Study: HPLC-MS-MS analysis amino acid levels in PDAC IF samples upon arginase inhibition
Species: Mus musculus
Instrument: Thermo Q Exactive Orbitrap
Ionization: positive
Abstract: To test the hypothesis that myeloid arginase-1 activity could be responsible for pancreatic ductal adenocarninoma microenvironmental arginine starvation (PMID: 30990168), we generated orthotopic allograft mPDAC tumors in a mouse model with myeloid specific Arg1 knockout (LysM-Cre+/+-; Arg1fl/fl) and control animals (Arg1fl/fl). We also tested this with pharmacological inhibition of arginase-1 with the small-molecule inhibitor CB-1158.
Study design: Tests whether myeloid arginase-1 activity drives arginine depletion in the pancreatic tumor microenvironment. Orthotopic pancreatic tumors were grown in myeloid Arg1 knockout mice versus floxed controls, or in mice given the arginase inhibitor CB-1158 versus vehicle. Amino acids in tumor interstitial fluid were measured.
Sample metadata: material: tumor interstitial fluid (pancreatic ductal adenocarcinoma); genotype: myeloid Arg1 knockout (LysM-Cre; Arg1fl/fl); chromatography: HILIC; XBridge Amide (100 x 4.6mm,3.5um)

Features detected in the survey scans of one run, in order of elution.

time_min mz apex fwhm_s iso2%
7.32 132.081 2.4e5 9 -
7.32 332.096 2.1e5 7 -
7.32 218.186 1.8e5 9 -
7.32 265.035 1.5e5 10 -
7.32 246.206 1.4e5 28 -
7.32 303.065 1.4e5 10 -
7.32 288.180 9.6e4 7 -
7.32 186.162 9.0e4 13 -
7.32 195.098 8.7e4 4 -
7.32 177.102 8.6e4 10 -
7.32 231.141 7.6e4 20 -
7.32 244.190 7.4e4 35 -
7.32 260.149 6.6e4 6 -
7.32 202.107 6.2e4 18 -
7.32 153.040 5.9e4 11 -
7.32 152.071 4.7e4 18 -
7.35 217.140 6.1e5 9 -
7.35 146.060 4.0e5 11 -
7.35 144.081 4.0e5 9 -
7.35 207.112 3.9e5 9 -
7.35 206.094 2.4e5 9 -
7.35 278.171 2.2e5 7 -
7.35 289.186 2.0e5 6 -
7.35 249.061 1.7e5 7 -
7.35 274.081 1.6e5 8 -
7.35 160.075 1.5e5 10 -
7.35 243.218 1.4e5 4 -
7.35 103.054 1.2e5 10 -
7.35 326.145 1.2e5 6 -
7.35 400.182 1.2e5 8 -
7.35 170.060 1.1e5 7 -
7.35 365.001 7.9e4 6 -
7.35 157.097 5.3e4 24 -
7.35 143.073 3.9e4 6 -
7.35 106.050 3.8e4 19 -
7.35 112.075 3.5e4 16 -
7.37 130.065 8.4e5 8 -
7.37 132.096 8.4e5 10 -
7.37 169.084 5.2e5 8 -
7.37 111.081 4.7e5 9 -
7.37 159.091 4.7e5 10 -
7.37 243.053 4.5e5 11 -
7.37 118.065 4.0e5 10 -
7.37 178.117 3.6e5 10 -
7.37 209.102 3.0e5 8 -
7.37 158.090 3.0e5 8 -
7.37 167.083 2.8e5 8 -
7.37 131.049 2.7e5 8 -
7.37 174.107 2.7e5 10 -
7.37 128.107 2.6e5 13 -
7.37 140.079 2.6e5 8 -
7.37 149.059 2.4e5 10 -
7.37 190.086 2.4e5 7 -
7.37 226.128 1.8e5 11 -
7.37 264.054 1.6e5 7 -
7.37 231.084 1.6e5 8 -
7.37 262.201 1.5e5 27 -
7.37 177.120 1.4e5 6 -
7.37 236.051 1.3e5 13 -
7.37 114.072 1.3e5 11 -
7.37 231.134 1.3e5 9 -
7.37 185.173 1.1e5 10 -
7.37 247.057 1.1e5 8 -
7.37 107.049 9.6e4 7 -
7.37 226.024 8.9e4 10 -
7.37 159.028 7.9e4 17 -
7.37 125.076 6.8e4 20 -
7.37 156.102 4.6e4 27 -
7.39 132.095 4.6e5 21 -
7.39 242.100 4.5e5 11 -
7.39 229.154 4.1e5 13 -
7.39 258.073 3.9e5 10 -
7.39 418.204 3.6e5 8 -
7.39 80.948 3.2e5 30 -
7.39 408.177 3.2e5 7 -
7.39 170.081 2.6e5 10 -
7.39 133.117 2.3e5 11 -
7.39 152.107 2.3e5 11 -
7.39 199.116 2.1e5 10 -
7.39 98.919 2.0e5 37 -
7.39 259.165 1.8e5 11 -
7.39 447.188 1.2e5 8 -
7.39 160.097 1.1e5 25 -
7.39 287.125 1.0e5 7 -
7.39 210.050 1.0e5 10 -
7.39 376.157 9.9e4 6 -
7.39 410.717 8.2e4 13 -
7.39 197.176 7.2e4 14 -
7.39 170.117 6.2e4 34 -
7.42 332.146 3.8e5 8 -
7.42 317.218 2.1e5 10 -
7.42 473.263 1.9e5 13 -
7.42 176.029 1.4e5 10 -
7.42 136.076 1.3e5 14 -
7.42 415.211 1.2e5 14 -
7.42 275.171 1.1e5 10 -
7.42 346.331 1.1e5 27 -
7.42 366.130 9.8e4 6 -
7.42 230.033 6.5e4 7 -
7.42 178.143 4.8e4 7 -
7.42 239.149 4.2e4 46 -
7.44 117.113 8.0e5 17 -
7.44 139.124 7.9e5 21 -
7.44 153.090 7.8e5 18 -
7.44 139.113 7.7e5 7 -
7.44 180.145 7.5e5 20 -
7.44 140.125 5.1e5 10 -
7.44 190.996 4.9e5 8 -
7.44 223.034 4.3e5 8 -
7.44 301.152 4.1e5 14 -
7.44 139.126 3.3e5 20 -
7.44 192.065 3.2e5 11 -
7.44 139.110 2.4e5 23 -
7.44 155.087 2.3e5 18 -
7.44 260.990 2.3e5 8 -
7.44 139.128 2.3e5 18 -
7.44 339.163 2.2e5 8 -
7.44 127.016 1.9e5 8 -
7.44 217.118 1.7e5 10 -
7.44 259.105 1.6e5 14 -
7.44 279.133 1.5e5 13 -
7.44 100.076 1.5e5 31 -
7.44 228.196 1.3e5 31 -
7.44 239.008 1.1e5 7 -
7.44 382.213 9.3e4 14 -
7.44 127.086 8.2e4 37 -
7.44 121.974 7.1e4 31 -
7.44 192.003 6.6e4 6 -
7.44 166.052 6.2e4 13 -
7.44 164.074 5.0e4 10 -
7.44 256.175 4.7e4 10 -
7.44 187.171 4.2e4 14 -
7.44 238.987 3.5e4 21 -
7.46 74.096 3.5e5 76 -
7.46 139.137 2.5e5 11 -
7.46 137.112 2.1e5 20 -
7.46 170.128 1.9e5 18 -
7.46 245.016 1.8e5 8 -
7.46 412.140 1.6e5 16 -
7.46 187.036 1.3e5 14 -
7.46 139.108 1.2e5 18 -
7.46 98.984 1.2e5 10 -
7.46 305.162 1.1e5 11 -
7.46 276.964 1.1e5 7 -
7.46 170.854 5.6e4 14 -
7.46 60.774 4.1e4 8 -
7.49 230.138 7.1e5 10 -
7.49 339.132 3.7e5 14 -
7.49 132.083 2.6e5 16 -
7.49 132.157 2.0e5 8 -
7.49 485.190 1.8e5 11 -
7.49 132.113 1.6e5 18 -
7.49 132.812 1.3e5 13 -
7.49 131.397 1.3e5 17 -
7.49 140.010 9.1e4 8 -
7.49 127.123 8.5e4 31 -
7.49 175.071 6.1e4 7 -
7.49 321.008 5.4e4 7 -
7.49 204.170 5.3e4 7 -
7.49 401.250 4.2e4 5 -
7.49 131.120 3.9e4 10 -
7.51 319.010 3.1e5 20 -
7.51 331.988 9.4e4 17 -
7.51 194.128 4.8e4 8 -
7.51 231.170 4.0e4 9 -
7.53 273.048 6.6e5 13 -
7.53 287.063 6.0e5 14 -
7.53 185.128 2.8e5 13 -
7.53 187.057 2.3e5 7 -
7.53 203.032 2.2e5 7 -
7.53 341.290 1.8e5 10 -
7.53 217.068 1.6e5 7 -
7.53 219.136 1.4e5 9 -
7.53 248.170 1.4e5 11 -
7.53 132.061 1.3e5 17 -
7.53 257.074 1.3e5 10 -
7.53 180.101 1.3e5 10 -
7.53 182.102 1.2e5 7 -
7.53 470.369 1.1e5 7 -
7.53 138.357 1.0e5 11 -
7.53 114.055 1.0e5 34 -
7.53 240.120 9.8e4 10 -
7.53 194.165 9.3e4 17 -
7.53 434.121 8.2e4 6 -
7.53 102.091 7.6e4 34 -
7.53 375.097 7.2e4 9 -
7.53 142.122 7.0e4 13 -
7.53 132.138 6.9e4 10 -
7.53 376.968 6.8e4 8 -
7.53 360.995 6.5e4 10 -
7.53 260.125 5.6e4 11 -
7.53 147.113 5.3e4 13 -
7.53 172.133 5.1e4 17 -
7.53 80.049 4.8e4 14 -
7.53 127.050 3.8e4 9 -
7.56 112.050 8.2e5 9 -
7.56 246.133 7.8e5 9 -
7.56 266.074 7.5e5 9 -
7.56 148.097 5.4e5 10 -
7.56 124.087 2.5e5 23 -
7.56 274.164 2.5e5 9 -
7.56 227.223 1.9e5 23 -
7.56 89.107 1.8e5 20 -
7.56 172.096 1.6e5 11 -
7.56 233.042 1.4e5 9 -
7.56 132.066 1.4e5 44 -
7.56 419.157 1.4e5 14 -
7.56 487.177 1.4e5 7 -
7.56 192.069 1.4e5 9 -
7.56 318.190 1.1e5 13 -
7.56 200.164 1.0e5 37 -
7.56 256.095 9.0e4 13 -
7.56 201.112 8.4e4 42 -
7.56 342.238 6.3e4 11 -
7.56 172.152 6.2e4 30 -
7.56 192.123 6.0e4 11 -
7.56 203.139 5.7e4 7 -
7.56 111.055 3.3e4 10 -
7.58 118.122 7.1e5 13 -
7.58 138.122 5.5e5 11 -
7.58 91.107 2.4e5 21 -
7.58 342.274 1.7e5 11 -
7.58 278.113 1.6e5 10 -
7.58 368.181 1.5e5 9 -
7.58 221.092 1.4e5 13 -
7.58 91.113 1.4e5 28 -
7.58 324.059 1.0e5 9 -
7.58 74.087 1.0e5 11 -
7.58 361.164 8.7e4 14 -
7.58 141.138 6.4e4 7 -
7.58 172.119 5.5e4 17 -
7.58 116.891 4.4e4 13 -
7.58 135.088 3.8e4 7 -
7.61 139.123 7.0e5 21 -
7.61 81.988 1.5e5 45 -
7.61 147.162 1.2e5 17 -
7.61 75.057 8.8e4 24 -
7.61 69.070 8.7e4 19 -
7.61 210.267 7.0e4 16 -
7.61 312.072 5.4e4 6 -
7.61 237.086 5.4e4 9 -
7.61 213.934 4.9e4 30 -
7.61 349.186 4.5e4 7 -
7.63 183.083 5.9e5 10 -
7.63 307.122 4.3e5 14 -
7.63 132.049 2.2e5 23 -
7.63 214.948 1.6e5 9 -
7.63 146.980 1.3e5 28 -
7.63 131.398 1.2e5 10 -
7.63 139.886 1.1e5 17 -
7.63 198.974 1.1e5 9 -
7.63 293.078 9.3e4 18 -
7.63 257.053 7.6e4 8 -
7.63 230.069 6.7e4 14 -
7.63 121.040 5.2e4 14 -
7.65 192.039 7.9e5 10 -
7.65 199.057 6.9e5 8 -
7.65 260.053 6.3e5 10 -
7.65 176.066 5.6e5 11 -
7.65 211.273 5.3e5 14 -
7.65 215.030 2.3e5 8 -
7.65 112.112 2.3e5 23 -
7.65 208.013 2.3e5 10 -
7.65 192.102 2.0e5 10 -
7.65 190.155 1.6e5 14 -
7.65 158.012 1.5e5 24 -
7.65 240.065 1.4e5 29 -
7.65 177.987 1.4e5 8 -
7.65 162.014 1.3e5 8 -
7.65 300.095 9.6e4 10 -
7.65 155.010 8.8e4 7 -
7.65 241.079 8.3e4 10 -
7.65 168.949 8.3e4 23 -
7.65 182.026 7.7e4 13 -
7.65 165.135 6.1e4 7 -
7.65 82.026 5.8e4 17 -
7.65 154.215 5.7e4 7 -
7.65 245.115 5.0e4 10 -
7.65 193.961 5.0e4 6 -
7.65 185.059 4.5e4 7 -
7.65 267.989 4.1e4 14 -
7.68 150.977 7.8e5 30 -
7.68 135.003 7.8e5 27 -
7.68 112.896 6.6e5 35 -
7.68 219.097 3.1e5 8 -
7.68 224.112 1.8e5 18 -
7.68 223.273 1.3e5 20 -
7.68 200.996 1.2e5 20 -
7.68 246.094 1.0e5 14 -
7.68 398.163 1.0e5 10 -
7.68 98.975 8.3e4 20 -
7.68 392.149 8.1e4 8 -
7.68 158.996 6.3e4 18 -
7.68 90.977 5.2e4 11 -
7.68 152.070 5.0e4 13 -
7.70 158.117 7.9e5 11 -
7.70 96.922 7.2e5 35 -
7.70 166.950 5.6e5 25 -
7.70 322.054 3.2e5 8 -
7.70 199.001 2.8e5 26 -
7.70 218.033 1.8e5 24 -
7.70 206.077 1.4e5 27 -
7.70 122.924 1.1e5 11 -
7.70 151.055 1.0e5 13 -
7.70 183.158 1.0e5 14 -
7.70 273.968 8.8e4 9 -
7.70 160.901 7.5e4 18 -
7.70 106.950 5.7e4 13 -
7.70 91.052 5.2e4 30 -
7.70 212.103 5.0e4 8 -
7.70 171.113 4.8e4 16 -
7.70 124.024 4.3e4 7 -
7.70 185.092 3.8e4 18 -
7.72 222.005 8.2e5 21 -
7.72 284.098 7.8e5 9 -
7.72 165.051 7.6e5 29 -
7.72 200.036 7.5e5 10 -
7.72 209.996 6.5e5 10 -
7.72 199.039 6.1e5 29 -
7.72 104.053 5.8e5 11 -
7.72 155.075 5.1e5 11 -
7.72 157.071 5.1e5 11 -
7.72 177.137 4.7e5 13 -
7.72 194.022 4.7e5 10 -
7.72 255.184 4.7e5 9 -
7.72 237.978 3.8e5 21 -
7.72 216.170 2.5e5 7 -
7.72 151.058 2.5e5 10 -
7.72 114.893 2.3e5 35 -
7.72 254.040 2.2e5 10 -
7.72 260.044 2.2e5 26 -
7.72 300.120 1.5e5 10 -
7.72 306.080 1.5e5 10 -
7.72 295.066 1.5e5 10 -
7.72 201.159 1.2e5 7 -
7.72 291.996 1.2e5 10 -
7.72 248.026 9.9e4 10 -
7.72 317.048 9.5e4 13 -
7.72 69.045 8.3e4 88 -
7.72 144.927 7.7e4 16 -
7.72 251.196 7.6e4 6 -
7.72 314.061 7.4e4 9 -
7.72 311.034 7.3e4 7 -
7.72 186.076 7.1e4 11 -
7.72 289.942 6.8e4 9 -
7.72 60.057 6.6e4 24 -
7.72 298.012 6.5e4 6 -
7.72 255.008 6.4e4 13 -
7.72 244.249 5.0e4 10 -
7.72 236.998 4.4e4 10 -
7.75 320.301 7.7e5 9 -
7.75 118.132 4.5e5 7 -
7.75 231.983 3.6e5 10 -
7.75 140.044 2.9e5 11 -
7.75 225.970 2.3e5 11 -
7.75 225.072 2.2e5 24 -
7.75 157.078 2.0e5 11 -
7.75 275.243 1.6e5 11 -
7.75 247.176 1.4e5 9 -
7.75 94.929 1.3e5 17 -
7.75 107.065 1.2e5 10 -
7.75 262.981 1.2e5 13 -
7.75 117.490 1.1e5 11 -
7.75 328.352 1.0e5 7 -
7.75 276.021 9.8e4 11 -
7.75 285.982 7.3e4 7 -
7.75 234.917 6.4e4 13 -
7.75 88.112 4.6e4 24 -
7.77 146.019 2.2e5 20 -
7.77 332.301 2.1e5 9 -
7.77 157.064 1.2e5 13 -
7.77 125.071 1.2e5 112 -
7.77 270.982 7.6e4 16 -
7.77 252.972 6.9e4 20 -
7.79 182.031 5.0e5 26 -
7.79 216.054 4.5e5 10 -
7.79 176.131 3.6e5 13 -
7.79 104.070 3.1e5 40 -
7.79 180.978 2.4e5 20 -
7.79 183.061 2.0e5 26 -
7.79 138.938 2.0e5 17 -
7.79 186.995 1.9e5 14 -
7.79 181.095 1.9e5 9 -
7.79 157.039 1.9e5 10 -
7.79 276.075 1.8e5 10 -
7.79 238.045 1.6e5 7 -
7.79 78.956 1.6e5 18 -
7.79 207.998 1.6e5 11 -
7.79 223.972 1.5e5 7 -
7.79 184.045 1.4e5 23 -
7.79 364.245 1.2e5 9 -
7.79 261.181 1.2e5 7 -
7.79 129.066 9.3e4 41 -
7.79 176.129 9.0e4 10 -
7.79 148.133 7.9e4 6 -
7.79 145.097 7.9e4 20 -
7.79 206.027 4.9e4 11 -
7.82 245.149 3.2e5 20 -
7.82 182.058 3.0e5 10 -
7.82 196.952 2.3e5 20 -
